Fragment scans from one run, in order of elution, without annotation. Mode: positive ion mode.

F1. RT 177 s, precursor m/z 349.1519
+++, above 25% of base peak: 277.092 326.149 326.650
++, 5-25%: 100.992 137.019 181.038 189.043 199.084 207.053 229.143 231.055 233.071 234.078 251.077 264.107 280.873 287.186 295.101 295.844 299.858 304.134 310.004 321.124 327.153 347.137
+, below 5%: 145.023 209.034 237.056 256.038 263.877 278.099 281.092 294.923 320.930 324.874 328.147

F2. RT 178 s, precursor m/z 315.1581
+++, above 25% of base peak: 315.155
++, 5-25%: 133.084 218.094 233.069 251.083 296.922
+, below 5%: 140.105 161.062 162.068 163.026 174.905 181.049 183.079 193.092 207.055 219.102 231.887 232.936 237.005 251.835 253.042 256.029 257.891 262.127 270.932 271.850 275.085 277.104 277.904 279.057 283.175 290.940 295.132 295.912 296.883 305.922

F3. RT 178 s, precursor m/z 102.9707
+++, above 25% of base peak: 84.960 88.026
++, 5-25%: 85.006 102.970

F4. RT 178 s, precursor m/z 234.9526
+++, above 25% of base peak: 234.952
++, 5-25%: 107.084 178.045 188.992 189.044 193.039 198.927 199.039 207.054 208.926 214.938 215.915 216.942

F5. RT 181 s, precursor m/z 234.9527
+++, above 25% of base peak: 234.953
++, 5-25%: 107.048 143.101 164.919 166.930 170.954 191.026 193.942 198.925 200.926 204.030 216.946 217.936 221.932 222.945 232.936
+, below 5%: 173.143 191.178 198.846 203.082 203.211 217.071 219.054

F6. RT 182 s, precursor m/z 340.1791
+++, above 25% of base peak: 340.178
+, below 5%: 89.060 118.096 131.066 133.086 204.974 224.894 224.929 230.926 241.884 251.022 276.037 278.206 282.906 289.893 289.921 290.902 296.932 297.126 299.063 302.367 303.370 306.694 306.902 310.896 314.153 316.061 320.902 329.891 337.169 338.161

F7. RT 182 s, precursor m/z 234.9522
+++, above 25% of base peak: 234.951
++, 5-25%: 122.993 164.052 177.073 181.032 187.933 189.055 193.051 198.933 202.054 207.046 211.057 216.944 222.062
+, below 5%: 91.085 184.930 193.142 193.225 217.943

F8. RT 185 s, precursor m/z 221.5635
+++, above 25% of base peak: 174.034 178.045 183.037 184.051 192.045 201.048 210.948
++, 5-25%: 118.134 138.966 151.090 156.990 164.032 169.037 170.050 178.216 183.938 184.967 186.010 187.051 193.061 193.085 196.938 202.081 202.944 204.050 209.947 211.942 215.081 216.094 217.073
+, below 5%: 132.175 183.988

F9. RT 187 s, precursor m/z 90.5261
+++, above 25% of base peak: 79.021 79.039 88.021

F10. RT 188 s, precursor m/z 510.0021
+++, above 25% of base peak: 498.496 499.003 507.499
++, 5-25%: 169.127 175.990 207.055 245.945 284.103 285.894 325.071 325.809 332.893 350.965 359.118 373.126 386.475 388.982 414.952 421.141 443.789 451.499 453.493 456.820 462.199 464.133 472.922 473.813 479.164 479.808 490.828 492.122 492.841 506.822 507.193 508.013 508.176

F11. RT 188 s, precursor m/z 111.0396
+++, above 25% of base peak: 88.024 97.031
++, 5-25%: 74.975
+, below 5%: 79.024

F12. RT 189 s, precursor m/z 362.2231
+++, above 25% of base peak: 89.059 133.087
++, 5-25%: 102.072 117.091 131.061 134.091 143.115 146.098 164.106 167.071 174.068 175.094 177.078 177.112 196.125 199.124 221.142 239.147 253.043 265.160 271.096 281.943 283.173 283.345 284.846 291.886 292.863 296.084 308.837 330.893 332.890 333.084 344.089 353.901 355.423 360.265

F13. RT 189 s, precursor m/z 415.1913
+++, above 25% of base peak: 189.048 233.070 251.084 392.189 392.692 393.190
++, 5-25%: 181.055 196.087 207.052 216.064 240.128 252.097 263.109 265.154 277.103 304.043 304.127 324.853 330.007 332.859 344.843 348.158 348.662 349.191 350.875 352.115 360.868 361.172 365.164 367.889 369.877 370.171 370.664 396.868 412.907

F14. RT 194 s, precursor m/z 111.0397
+++, above 25% of base peak: 79.018 87.005 88.022 97.030 99.013 100.034 102.023 109.038
++, 5-25%: 96.009 97.060

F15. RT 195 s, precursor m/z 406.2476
+++, above 25% of base peak: 89.060 133.086 177.110
++, 5-25%: 124.081 134.089 155.101 221.137 243.163 283.178 327.206
+, below 5%: 80.056 87.044 90.061 111.074 117.092 131.072 135.102 142.096 146.093 173.115 178.116 195.123 199.127 219.124 222.148 239.153 241.938 267.169 284.176 287.186 335.846 355.782 368.883 388.895 395.333 406.248

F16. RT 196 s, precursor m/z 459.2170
+++, above 25% of base peak: 436.214 436.712
++, 5-25%: 145.020 189.044 207.058 233.069 251.079 277.099 321.120 414.200 425.224 437.219 437.723 457.145
+, below 5%: 137.057 255.068 272.071 284.131 285.239 295.105 316.050 361.372 361.663 365.152 370.176 370.684 392.193 401.830 413.337 414.692 425.733 428.238 430.129 431.401 437.101 448.103

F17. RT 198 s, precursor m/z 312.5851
+++, above 25% of base peak: 181.049 237.031 294.923 295.049 301.082 302.070
++, 5-25%: 89.059 133.084 182.053 185.955 189.125 190.996 196.089 197.013 205.143 211.069 214.930 215.018 219.010 224.100 237.092 240.890 250.115 254.867 255.051 257.109 258.905 259.027 259.896 259.923 276.913 284.884 293.068 293.911 295.919 310.076

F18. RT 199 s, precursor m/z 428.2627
+++, above 25% of base peak: 89.060 133.086
++, 5-25%: 134.090 155.102 177.113 221.138 239.148 283.177
+, below 5%: 80.054 90.064 93.079 117.091 124.079 131.067 135.092 159.114 168.110 172.132 181.054 199.123 266.033 284.177 307.291 319.839 331.378 366.284 369.846 370.003 372.831 373.105 381.050 381.089 385.074 386.890 399.095 415.250

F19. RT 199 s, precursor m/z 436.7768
+++, above 25% of base peak: 89.060 133.087 177.110 221.142
++, 5-25%: 107.068 144.076 166.092 170.074 175.097 179.124 188.104 195.069 199.124 200.100 210.116 227.932 233.129 239.166 243.157 254.155 265.168 276.157 283.180 290.065 317.827 322.880 344.846 349.906 365.956 391.188 411.847 416.760 419.224 421.474 429.268 433.831

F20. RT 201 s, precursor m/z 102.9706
+++, above 25% of base peak: 84.962 102.969
++, 5-25%: 88.529 99.531

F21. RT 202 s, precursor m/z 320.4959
+++, above 25% of base peak: 189.044 196.088 218.098 224.048 233.071 240.112 262.126 277.097 284.138
++, 5-25%: 99.078 132.053 174.076 198.087 205.923 225.916 229.042 234.071 240.072 241.949 249.942 250.044 251.083 251.908 253.877 254.077 254.870 279.922 295.111 299.100 299.902

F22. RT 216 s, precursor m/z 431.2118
+++, above 25% of base peak: 133.087 193.064 207.056 233.067 251.083 386.906 408.884 413.868 415.877 416.208 428.889
++, 5-25%: 119.029 163.027 182.060 188.105 196.088 204.068 219.081 221.137 232.132 240.112 259.081 283.177 288.176 295.115 296.808 321.119 324.974 357.147 414.206 416.884 425.710 429.212

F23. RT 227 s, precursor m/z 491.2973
+++, above 25% of base peak: 89.060 133.086 177.113 221.139
++, 5-25%: 117.090 124.083 134.090 135.098 146.093 155.099 161.114 175.098 200.129 265.163 283.175 327.203
+, below 5%: 87.046 111.074 152.061 168.107 190.124 196.131 199.122 199.142 219.119 233.079 239.145 243.156 248.939 265.135 280.153 307.174 386.121 456.910 468.376 483.412

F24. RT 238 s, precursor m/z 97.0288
+++, above 25% of base peak: 78.997

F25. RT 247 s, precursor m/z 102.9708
+++, above 25% of base peak: 84.960
++, 5-25%: 97.031

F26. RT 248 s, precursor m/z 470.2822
+++, above 25% of base peak: 101.060 131.073 133.086 177.116 196.086 283.178 467.770
++, 5-25%: 102.070 107.050 134.106 175.097 203.056 218.103 225.063 233.080 243.149 262.124 268.956 283.141 284.150 287.141 297.095 311.070 314.139 354.080 371.386 377.911 397.247 402.132 409.175 409.701 426.226 431.240 432.230 450.499 454.864

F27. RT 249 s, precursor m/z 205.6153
+++, above 25% of base peak: 194.108 203.112
++, 5-25%: 83.087 97.989 134.047 134.944 137.024 139.044 141.061 157.068 161.067 167.042 167.090 170.963 172.112 172.127 176.095 181.118 182.978 185.100 188.973 189.976 195.075 198.019 198.876
+, below 5%: 187.063

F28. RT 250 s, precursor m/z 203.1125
+++, above 25% of base peak: 113.024 129.067 135.056 150.915 152.082 172.973 176.098 176.931 181.982 185.104 194.109 197.049
++, 5-25%: 109.102 173.050 184.988 200.986

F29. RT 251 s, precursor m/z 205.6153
+++, above 25% of base peak: 128.054 188.974 194.107 203.114
++, 5-25%: 81.072 95.085 109.102 143.057 144.079 152.055 152.956 161.137 166.146 167.042 167.086 170.959 176.098 177.028 196.127 201.186 204.107

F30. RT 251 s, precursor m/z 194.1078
+++, above 25% of base peak: 158.969 174.978 176.980
++, 5-25%: 87.044 95.021 152.945 169.049 174.956 175.971 175.997

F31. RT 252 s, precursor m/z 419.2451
+++, above 25% of base peak: 118.096 147.099 148.108 162.123 173.114 204.130 226.986 237.059 248.090 258.084 259.109 264.106 281.891 288.848 292.006 304.832 311.883 316.831 329.895 331.403 336.306 347.926 350.144 351.002 351.830 370.892 382.862 390.829 400.083 401.847 403.331 417.154 419.242
++, 5-25%: 259.082 404.957 417.231

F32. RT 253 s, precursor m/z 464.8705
+++, above 25% of base peak: 446.873 463.271
++, 5-25%: 188.105 237.104 240.113 245.068 300.078 302.925 314.858 322.974 323.154 325.861 329.887 332.876 339.397 350.884 351.138 353.188 356.950 361.074 361.106 368.885 374.830 377.985 392.830 392.923 408.863 415.779 417.373 428.863 429.859 447.864 454.946 457.321 458.951 459.100

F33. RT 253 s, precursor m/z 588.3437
+++, above 25% of base peak: 89.060 133.084 588.341
++, 5-25%: 95.050 147.101 161.117 177.113 178.116 233.067 251.075 259.171 277.146 306.337 317.026 323.212 341.850 344.181 368.900 378.098 378.977 399.352 429.454 450.238 460.783 475.253 483.134 521.626 531.173 540.126 541.788 562.646 566.344 574.763 585.323 586.339 586.820

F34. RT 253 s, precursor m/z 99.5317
+++, above 25% of base peak: 79.019 88.024 97.030
++, 5-25%: 82.016 90.020 90.036

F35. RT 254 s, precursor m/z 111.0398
+++, above 25% of base peak: 88.023
++, 5-25%: 87.004 89.018 91.022 97.026 99.013 109.038

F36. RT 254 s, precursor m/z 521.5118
+++, above 25% of base peak: 177.114 498.487 507.497
++, 5-25%: 103.077 133.085 145.085 146.068 166.089 240.108 246.929 249.125 259.081 297.848 300.899 331.164 339.968 341.404 342.927 349.904 375.192 379.334 407.812 428.224 432.889 435.225 449.105 454.932 471.119 498.415 500.270 508.185 508.508 511.027 514.706 518.287 519.015

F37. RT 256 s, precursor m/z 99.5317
+++, above 25% of base peak: 88.024 97.028
++, 5-25%: 79.019 86.005 87.018 91.027 96.004

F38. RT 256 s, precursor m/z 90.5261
+++, above 25% of base peak: 79.020 88.024
++, 5-25%: 81.259

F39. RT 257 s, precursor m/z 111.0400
+++, above 25% of base peak: 79.018 88.023 97.030 99.014
++, 5-25%: 77.998 87.004 90.007 97.013
+, below 5%: 88.064 88.094 91.027

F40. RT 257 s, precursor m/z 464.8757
+++, above 25% of base peak: 159.030 196.087 218.098 251.080 262.930 266.840 314.862 332.867 350.877 368.882 374.821 391.861 392.828 412.722 413.858 418.372 428.859 430.855 435.253 441.247 441.742 442.189 444.822 446.860 448.745 448.870 461.238 463.253 464.870
++, 5-25%: 173.078 235.159 263.883 269.921 358.814 365.206 410.841

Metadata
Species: Homo sapiens
MS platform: maXis
Preparation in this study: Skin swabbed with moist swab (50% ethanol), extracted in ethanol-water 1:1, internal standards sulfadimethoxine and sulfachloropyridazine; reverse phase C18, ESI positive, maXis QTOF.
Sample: extract: ethanol-water 1:1; method: C18 reverse phase, ESI positive, maXis; clinical group: healthy; material: facial skin swab
Study: Shiseido skin samples
